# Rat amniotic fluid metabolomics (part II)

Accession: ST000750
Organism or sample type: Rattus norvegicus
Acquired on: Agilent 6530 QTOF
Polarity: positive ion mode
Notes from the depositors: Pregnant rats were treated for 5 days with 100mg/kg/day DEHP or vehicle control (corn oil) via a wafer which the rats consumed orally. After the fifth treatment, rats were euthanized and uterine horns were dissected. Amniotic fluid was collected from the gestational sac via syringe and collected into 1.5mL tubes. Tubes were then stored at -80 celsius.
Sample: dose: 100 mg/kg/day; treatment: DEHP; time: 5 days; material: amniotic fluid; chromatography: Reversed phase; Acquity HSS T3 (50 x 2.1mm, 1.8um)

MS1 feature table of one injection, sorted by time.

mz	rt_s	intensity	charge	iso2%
100.961	1341	2.0e3	-	-
92.474	1341	1.9e3	-	-
307.242	1341	5.5e3	-	-
550.295	1341	3.4e3	-	-
329.246	1341	2.9e3	-	-
293.161	1342	9.9e3	-	-
333.241	1342	9.1e3	-	-
352.317	1342	3.8e3	-	-
535.317	1342	2.9e3	-	-
291.225	1342	2.8e3	-	-
245.158	1342	2.6e3	-	-
455.309	1342	2.3e3	-	-
468.384	1342	1.9e3	-	-
301.640	1342	5.0e3	2	-
630.319	1342	2.6e3	-	-
572.355	1342	2.5e3	-	-
302.640	1342	2.1e3	-	-
334.632	1342	1.9e3	-	-
322.632	1343	1.0e4	-	-
560.310	1343	7.9e3	-	-
550.311	1343	7.7e3	2	-
282.652	1343	6.3e3	2	-
373.870	1343	5.4e3	-	-
284.642	1343	4.8e3	-	-
309.631	1343	4.4e3	-	-
801.997	1343	3.8e3	2	-
596.284	1343	3.5e3	-	-
317.618	1343	3.0e3	-	-
525.355	1343	2.7e3	-	-
331.619	1343	2.5e3	-	-
532.803	1343	2.4e3	-	-
626.285	1343	2.2e3	-	-
240.099	1343	2.1e3	-	-
512.413	1343	2.0e3	-	-
662.397	1343	2.0e3	-	-
290.640	1343	1.2e4	2	-
612.324	1343	1.1e4	1	-
602.296	1343	8.8e3	1	53
552.317	1343	8.6e3	2	-
530.321	1343	6.8e3	-	-
